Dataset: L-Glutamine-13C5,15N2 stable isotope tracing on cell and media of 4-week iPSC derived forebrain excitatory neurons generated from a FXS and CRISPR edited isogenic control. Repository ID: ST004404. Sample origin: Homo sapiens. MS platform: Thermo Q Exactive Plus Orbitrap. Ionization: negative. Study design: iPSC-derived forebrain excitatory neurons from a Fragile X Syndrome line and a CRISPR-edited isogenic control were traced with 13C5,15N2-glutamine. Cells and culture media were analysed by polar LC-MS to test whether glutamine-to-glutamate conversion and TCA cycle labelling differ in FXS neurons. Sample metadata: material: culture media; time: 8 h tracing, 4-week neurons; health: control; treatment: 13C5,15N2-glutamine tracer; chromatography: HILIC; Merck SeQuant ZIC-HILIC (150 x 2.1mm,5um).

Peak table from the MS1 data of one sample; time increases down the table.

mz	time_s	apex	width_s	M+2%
166.061	631	9.0e5	23	-
214.073	631	9.0e5	13	-
108.055	631	8.9e5	22	-
184.062	631	8.9e5	13	-
135.055	631	8.8e5	13	-
120.019	631	8.6e5	14	-
188.057	631	8.4e5	13	-
139.050	631	8.1e5	16	-
210.078	631	7.9e5	13	-
138.030	631	7.8e5	16	-
147.030	631	7.7e5	12	-
134.071	631	7.4e5	12	-
185.083	631	7.3e5	13	-
225.089	631	7.3e5	4	-
178.061	631	7.1e5	14	-
174.066	631	7.0e5	13	-
213.089	631	7.0e5	13	-
114.018	631	7.0e5	12	-
161.082	631	6.9e5	12	-
96.055	631	6.8e5	22	-
179.057	631	6.8e5	13	-
183.067	631	6.7e5	13	-
176.046	631	6.7e5	12	-
140.045	631	6.7e5	12	-
205.073	631	6.7e5	13	-
212.094	631	6.6e5	22	-
151.050	631	6.4e5	16	-
193.072	631	6.2e5	12	-
158.035	631	6.1e5	13	-
203.093	631	6.0e5	13	-
160.062	631	6.0e5	12	-
200.057	631	6.0e5	14	-
200.094	631	6.0e5	13	-
155.035	631	5.9e5	12	-
174.078	631	5.8e5	14	-
199.062	631	5.6e5	13	-
165.077	631	5.6e5	22	-
158.071	631	5.5e5	13	-
191.093	631	5.3e5	13	-
204.089	631	5.2e5	13	-
135.067	631	5.1e5	16	-
143.036	631	5.1e5	10	-
104.024	631	5.1e5	10	-
127.050	631	5.0e5	22	-
142.040	631	4.9e5	13	-
211.073	631	4.8e5	13	-
217.073	631	4.8e5	13	-
162.078	631	4.8e5	16	-
137.046	631	4.7e5	12	-
237.089	631	4.7e5	4	-
177.041	631	4.7e5	12	-
203.057	631	4.7e5	12	-
151.061	631	4.7e5	13	-
176.057	631	4.6e5	12	-
218.068	631	4.5e5	19	-
162.030	631	4.5e5	13	-
199.073	631	4.4e5	12	-
213.078	631	4.2e5	7	-
170.046	631	4.0e5	10	-
115.029	631	3.6e5	19	-
190.062	631	3.5e5	13	-
141.030	631	3.3e5	12	-
84.019	631	3.3e5	9	-
212.057	631	3.3e5	13	-
189.041	631	3.3e5	12	-
230.068	631	3.2e5	6	-
215.093	631	3.2e5	12	-
223.073	631	3.1e5	6	-
192.077	631	3.0e5	12	-
218.104	631	3.0e5	12	-
141.066	631	2.9e5	20	-
220.084	631	2.9e5	4	-
251.105	631	2.8e5	4	-
146.046	631	2.7e5	12	-
269.116	631	2.7e5	4	-
181.051	631	2.7e5	6	-
178.073	631	2.6e5	12	-
186.041	631	2.5e5	7	-
217.084	631	2.5e5	13	-
187.073	631	2.5e5	13	-
174.041	631	2.5e5	13	-
95.060	631	2.4e5	22	-
180.041	631	2.4e5	16	-
231.089	631	2.3e5	4	-
137.071	631	2.3e5	12	-
126.019	631	2.2e5	13	-
187.098	631	2.2e5	13	-
127.014	631	2.2e5	12	-
197.058	631	2.2e5	13	-
141.020	631	2.2e5	10	-
206.068	631	2.1e5	14	-
129.029	631	2.1e5	9	-
164.057	631	2.1e5	10	-
264.101	631	2.0e5	4	-
242.068	631	2.0e5	6	-
285.111	631	2.0e5	6	-
106.036	631	2.0e5	13	-
168.077	631	2.0e5	12	-
222.078	631	2.0e5	10	-
207.052	631	1.9e5	14	-
294.111	631	1.9e5	6	-
257.079	631	1.9e5	4	-
188.046	631	1.9e5	12	-
238.073	631	1.8e5	4	-
268.096	631	1.8e5	10	-
129.045	631	1.8e5	6	-
197.046	631	1.7e5	7	-
156.041	631	1.7e5	10	-
85.003	631	1.6e5	7	-
181.072	631	1.6e5	7	-
235.074	631	1.5e5	4	-
260.116	631	1.5e5	6	-
227.094	631	1.5e5	6	-
283.131	631	1.4e5	4	-
165.040	633	7.1e5	19	-
88.987	633	4.9e5	16	-
121.028	633	3.7e5	6	-
236.023	633	2.2e5	11	-
313.004	633	1.8e5	13	-
166.974	634	1.0e6	12	-
138.970	634	4.1e5	35	-
244.952	634	2.3e5	7	-
117.020	635	7.0e5	6	-
158.054	635	2.7e5	13	-
136.014	635	2.3e5	13	-
121.059	635	1.8e5	10	-
152.082	635	1.6e5	13	-
165.066	635	1.5e5	13	-
246.062	638	1.8e5	14	-
117.020	640	4.7e5	6	-
618.161	640	4.0e5	12	-
307.578	641	2.9e5	13	-
261.073	641	2.6e5	14	-
615.155	641	5.1e5	12	-
275.018	641	1.7e5	16	-
616.162	643	1.1e6	12	-
617.161	643	8.9e5	12	-
614.155	643	7.4e5	12	-
305.069	643	5.4e5	12	-
247.057	643	5.1e5	13	-
619.169	643	1.8e5	16	-
307.073	643	1.5e5	10	-
229.046	643	1.5e5	14	-
306.574	643	1.5e5	12	-
121.029	644	4.0e5	14	-
97.039	647	1.2e6	16	-
94.003	647	1.2e6	9	-
150.030	647	1.0e6	16	-
117.020	647	9.7e5	4	-
74.023	647	9.4e5	94	-
139.050	647	9.0e5	16	-
94.029	647	8.7e5	16	-
135.030	647	8.7e5	16	-
113.034	647	8.6e5	16	-
138.030	647	8.5e5	16	-
76.003	647	8.4e5	10	-
140.046	647	8.3e5	16	-
191.057	647	7.8e5	16	-
225.089	647	7.0e5	3	-
160.062	647	7.0e5	10	-
135.067	647	6.1e5	16	-
115.014	647	6.1e5	9	-
193.072	647	6.0e5	16	-
176.046	647	5.9e5	16	-
104.024	647	5.5e5	9	-
137.046	647	5.4e5	16	-
151.062	647	5.2e5	16	-
180.077	647	4.5e5	16	-
79.029	647	4.2e5	10	-
149.054	647	4.1e5	16	-
232.084	647	4.1e5	3	-
190.062	647	4.0e5	16	-
168.041	647	3.6e5	9	-
188.093	647	3.5e5	16	-
73.016	647	3.4e5	10	-
182.056	647	3.3e5	9	-
155.045	647	3.3e5	16	-
207.088	647	3.2e5	16	-
223.073	647	3.0e5	3	-
167.057	647	2.9e5	9	-
119.035	647	2.9e5	14	-
135.038	647	2.8e5	16	-
220.084	647	2.8e5	3	-
168.077	647	2.6e5	14	-
160.070	647	2.6e5	9	-
186.067	647	2.5e5	9	-
164.065	647	2.5e5	14	-
197.057	647	2.5e5	9	-
119.043	647	2.5e5	14	-
127.014	647	2.4e5	16	-
252.100	647	2.3e5	3	-
125.071	647	2.2e5	16	-
231.089	647	2.2e5	3	-
271.095	647	2.2e5	4	-
167.045	647	2.1e5	16	-
194.056	647	2.1e5	16	-
176.065	647	1.9e5	16	-
221.104	647	1.9e5	13	-
72.008	647	1.8e5	59	-
190.081	647	1.8e5	13	-
126.055	647	1.7e5	59	-
226.110	647	1.7e5	4	-
285.111	647	1.6e5	4	-
188.046	647	1.6e5	4	-
165.030	647	1.6e5	7	-
270.111	647	1.5e5	3	-
119.048	647	1.5e5	16	-
256.095	647	1.4e5	4	-
482.962	650	3.8e5	17	-
483.959	650	2.1e5	16	-
72.992	650	1.9e5	10	-
83.013	650	1.5e5	23	-
152.046	651	1.1e6	16	-
166.061	651	9.3e5	16	-
117.020	651	6.3e5	6	-
112.011	651	6.1e5	13	-
165.077	651	5.0e5	16	-
115.021	651	4.7e5	13	-
177.041	651	4.4e5	16	-
170.046	651	3.4e5	9	-
126.030	651	3.3e5	16	-
153.030	651	3.1e5	16	-
93.045	651	2.5e5	16	-
180.041	651	2.2e5	16	-
165.066	651	1.7e5	14	-
178.025	653	3.7e5	16	-
130.022	653	2.4e5	14	-
132.028	653	1.7e5	17	-
85.028	654	4.8e5	26	-
113.014	654	4.4e5	29	-
174.012	654	3.6e5	17	-
133.032	654	3.0e5	16	-
175.015	654	2.9e5	12	-
176.018	654	2.5e5	13	-
177.022	654	1.9e5	17	-
131.025	654	1.6e5	13	-
86.032	654	1.6e5	12	-
129.018	656	8.7e5	20	-
228.089	656	7.1e5	5	-
117.020	656	6.8e5	4	-
112.011	656	6.0e5	16	-
203.057	656	5.0e5	16	-
226.073	656	4.9e5	4	-
243.100	656	4.4e5	5	-
255.100	656	4.1e5	5	-
229.084	656	3.9e5	5	-
242.105	656	3.7e5	5	-
219.088	656	3.2e5	16	-
230.068	656	3.2e5	5	-
240.089	656	3.1e5	6	5
253.084	656	2.9e5	4	-
224.094	656	2.9e5	5	-
267.100	656	2.8e5	4	-
227.105	656	2.8e5	5	-
174.041	656	2.8e5	16	-
269.116	656	2.7e5	4	-
242.068	656	2.5e5	4	-
264.101	656	2.5e5	4	-
220.084	656	2.5e5	4	-
282.111	656	2.5e5	4	-
246.100	656	2.4e5	5	-
273.111	656	2.4e5	3	-
257.116	656	2.2e5	5	-
259.095	656	2.2e5	6	-
221.068	656	2.1e5	6	-
227.068	656	2.1e5	10	-
296.127	656	2.0e5	6	-
229.073	656	1.9e5	6	-
239.069	656	1.9e5	6	-
254.105	656	1.9e5	6	-
234.099	656	1.8e5	10	-
231.100	656	1.7e5	4	-
227.094	656	1.7e5	6	-
238.085	656	1.7e5	3	-
222.078	656	1.7e5	10	-
260.115	656	1.6e5	6	-
281.116	656	1.6e5	6	-
238.073	656	1.6e5	6	-
266.116	656	1.6e5	4	-
283.095	656	1.5e5	7	-
312.122	656	1.5e5	6	-
257.079	656	1.5e5	10	-
297.111	656	1.5e5	4	-
272.116	656	1.4e5	4	-
278.116	656	1.4e5	6	-
262.095	656	1.4e5	4	-
279.100	656	1.4e5	4	-
173.046	657	1.2e6	16	-
198.078	657	1.1e6	16	-
146.071	657	1.0e6	16	-
164.046	657	1.0e6	16	-
216.089	657	1.0e6	14	-
214.073	657	9.8e5	14	-
184.062	657	9.4e5	16	-
201.078	657	9.2e5	16	-
190.073	657	8.6e5	16	-
120.019	657	8.2e5	16	-
174.066	657	8.2e5	16	-
178.061	657	8.0e5	16	-
158.046	657	7.9e5	16	-
147.030	657	7.6e5	16	-
188.057	657	7.2e5	14	-
210.078	657	6.7e5	16	-
161.082	657	6.6e5	16	-
196.062	657	6.4e5	14	-
205.073	657	6.2e5	16	-
89.013	657	6.2e5	6	-
185.083	657	6.1e5	14	-
213.089	657	6.1e5	14	-
183.067	657	5.9e5	14	-
200.057	657	5.8e5	14	-
200.094	657	5.8e5	14	-
203.093	657	5.8e5	16	-
159.030	657	5.5e5	16	-
94.003	657	5.5e5	4	-
212.094	657	5.4e5	14	-
162.078	657	5.4e5	16	-
158.035	657	5.4e5	14	-
199.062	657	5.2e5	16	-
156.056	657	5.2e5	16	-
162.030	657	5.1e5	16	-
204.089	657	4.9e5	16	-
176.057	657	4.8e5	16	-
155.035	657	4.7e5	14	-
169.051	657	4.7e5	14	-
142.040	657	4.7e5	16	-
143.035	657	4.7e5	16	-
185.046	657	4.4e5	6	-
199.073	657	4.2e5	14	-
172.051	657	4.1e5	14	-
211.073	657	4.1e5	14	-
182.047	657	4.1e5	14	-
218.068	657	4.0e5	16	-
176.082	657	3.8e5	16	-
217.073	657	3.7e5	14	-
115.029	657	3.4e5	14	-
144.019	657	3.3e5	16	-
146.046	657	3.1e5	6	-
189.041	657	3.1e5	16	-
213.078	657	3.0e5	16	-
215.093	657	3.0e5	16	-
244.084	657	2.9e5	5	-
192.077	657	2.7e5	16	-
97.003	657	2.7e5	4	-
201.089	657	2.6e5	14	-
181.051	657	2.5e5	6	-
197.083	657	2.4e5	14	-
218.104	657	2.3e5	14	-
104.024	657	2.3e5	13	-
215.068	657	2.2e5	13	-
108.032	657	2.2e5	16	-
139.014	657	2.1e5	16	-
258.100	657	2.1e5	5	-
188.082	657	2.1e5	14	-
172.070	657	2.1e5	14	-
92.013	657	1.9e5	6	-
141.030	657	1.8e5	14	-
256.084	657	1.7e5	6	-
85.039	657	1.6e5	4	-
201.041	657	1.5e5	4	-
188.046	657	1.5e5	9	-
198.041	657	1.5e5	14	-
195.067	657	1.5e5	6	-
199.098	657	1.4e5	9	-
294.994	660	2.8e5	42	-
117.019	663	4.2e5	6	-
84.019	663	2.1e5	12	-
360.971	664	2.8e5	25	-
117.019	666	4.4e5	6	-
119.035	666	1.6e5	10	-
220.084	666	1.5e5	5	-
255.100	667	3.1e5	4	-
241.084	667	2.9e5	4	-
229.084	667	2.6e5	4	-
230.105	667	2.4e5	5	-
115.014	667	2.4e5	10	-
239.105	667	2.4e5	4	-
232.084	667	2.2e5	4	-
240.089	667	2.1e5	4	-
244.084	667	2.0e5	4	-
227.105	667	1.7e5	4	-
269.116	667	1.5e5	5	-
121.028	669	4.2e5	58	-
96.976	669	1.6e5	75	-
118.050	669	1.5e5	49	-
244.084	676	1.9e5	22	-
189.041	676	1.8e5	22	-
224.094	676	1.7e5	22	-
251.105	676	1.6e5	5	-
78.958	677	1.0e6	22	-
117.020	677	4.0e5	22	-
229.084	677	2.5e5	6	-
143.035	677	2.2e5	12	-
146.046	677	1.9e5	6	-
132.039	677	1.6e5	28	-
180.041	677	1.5e5	10	-
422.088	686	1.7e5	12	-
228.089	687	4.3e5	10	-
225.089	687	3.4e5	23	-
232.084	687	2.2e5	10	-
